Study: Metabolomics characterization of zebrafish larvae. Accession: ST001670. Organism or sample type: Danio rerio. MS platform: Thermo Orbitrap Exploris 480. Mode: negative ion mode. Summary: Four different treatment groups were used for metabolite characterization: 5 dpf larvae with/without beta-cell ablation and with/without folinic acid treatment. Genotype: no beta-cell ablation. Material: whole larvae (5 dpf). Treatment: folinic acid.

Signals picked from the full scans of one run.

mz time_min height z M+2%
117.046 2.33 7.5e6 1 -
281.249 2.33 6.5e6 - -
491.208 2.33 1.4e6 1 6
757.614 2.33 1.0e6 - -
254.049 2.33 8.4e5 - -
283.109 2.33 6.9e5 1 -
169.087 2.33 6.8e5 1 -
878.497 2.34 1.3e7 1 -
253.145 2.34 2.0e6 1 -
206.082 2.34 1.5e6 1 -
209.155 2.34 9.8e5 1 -
852.482 2.34 7.4e5 1 -
381.192 2.37 5.2e6 1 3
129.056 2.37 3.5e6 1 -
222.081 2.37 1.5e6 1 6
213.150 2.37 1.2e6 1 -
444.187 2.37 9.2e5 1 -
389.218 2.37 8.0e5 1 -
880.509 2.38 3.9e6 - -
143.108 2.38 2.4e6 1 -
233.046 2.38 1.7e6 1 -
223.028 2.39 1.9e6 - -
219.031 2.39 1.8e6 - -
180.067 2.39 7.0e5 1 -
299.096 2.41 1.8e6 1 5
242.049 2.41 1.6e6 1 4
417.228 2.41 9.1e5 1 -
85.004 2.42 7.6e5 - -
209.554 2.42 7.1e5 2 -
228.034 2.43 9.3e6 1 4
127.001 2.43 7.5e5 - -
197.003 2.45 2.2e7 1 4
172.007 2.45 3.3e6 - -
250.014 2.45 2.9e6 - -
215.013 2.45 1.4e6 - -
244.029 2.45 1.2e6 - -
400.180 2.45 7.5e5 - -
227.093 2.45 7.1e5 1 -
103.040 2.46 2.4e6 - -
266.107 2.47 1.1e6 1 -
93.009 2.48 1.1e6 - -
151.033 2.49 1.1e8 1 5
197.039 2.49 2.1e6 1 7
194.039 2.49 1.9e6 1 -
832.513 2.49 1.4e6 1 -
183.066 2.49 9.9e5 1 -
214.029 2.49 9.2e5 - -
117.046 2.50 3.9e7 1 -
806.497 2.50 4.3e6 1 15
435.305 2.50 8.3e5 1 -
290.107 2.50 7.9e5 1 -
152.033 2.50 7.5e5 1 59
187.010 2.50 7.1e5 - -
85.004 2.51 8.1e5 - -
115.040 2.53 7.2e5 - -
881.518 2.55 5.7e6 1 -
208.065 2.56 5.7e6 1 5
300.996 2.56 5.1e6 1 9
531.300 2.56 2.8e6 1 -
855.502 2.56 2.8e6 1 -
361.187 2.56 1.5e6 1 -
171.103 2.56 8.8e5 - -
257.006 2.56 8.3e5 - -
264.091 2.57 1.5e6 1 5
115.040 2.57 1.2e6 1 -
285.080 2.58 2.9e6 1 4
206.049 2.58 6.9e5 - -
869.517 2.60 6.8e5 1 -
857.517 2.61 1.6e6 1 -
239.060 2.61 1.4e6 - -
547.295 2.61 9.5e5 1 -
379.015 2.62 8.3e5 1 -
93.009 2.64 1.4e6 - -
213.063 2.66 4.2e6 1 -
216.063 2.66 2.3e6 1 -
347.171 2.67 1.6e6 1 -
189.004 2.67 1.4e6 1 -
230.078 2.67 1.4e6 1 -
883.533 2.68 9.2e6 1 -
222.765 2.68 1.2e6 - -
167.852 2.68 1.2e6 - -
283.264 2.69 1.5e7 - -
242.176 2.69 4.9e6 1 1
271.065 2.69 3.6e6 1 6
80.917 2.69 3.3e6 - -
78.919 2.69 2.7e6 - -
196.000 2.69 2.7e6 2 -
169.850 2.69 1.6e6 - -
178.844 2.69 1.1e6 - -
246.992 2.69 1.0e6 1 6
180.842 2.69 9.9e5 - -
224.763 2.69 8.6e5 - -
243.160 2.70 9.6e5 1 -
181.000 2.72 1.6e6 1 -
121.030 2.73 7.7e6 1 -
329.190 2.73 2.4e6 - -
326.270 2.73 1.2e6 - -
834.529 2.74 6.1e6 1 -
195.539 2.74 1.3e6 2 -
284.268 2.75 2.9e6 1 -
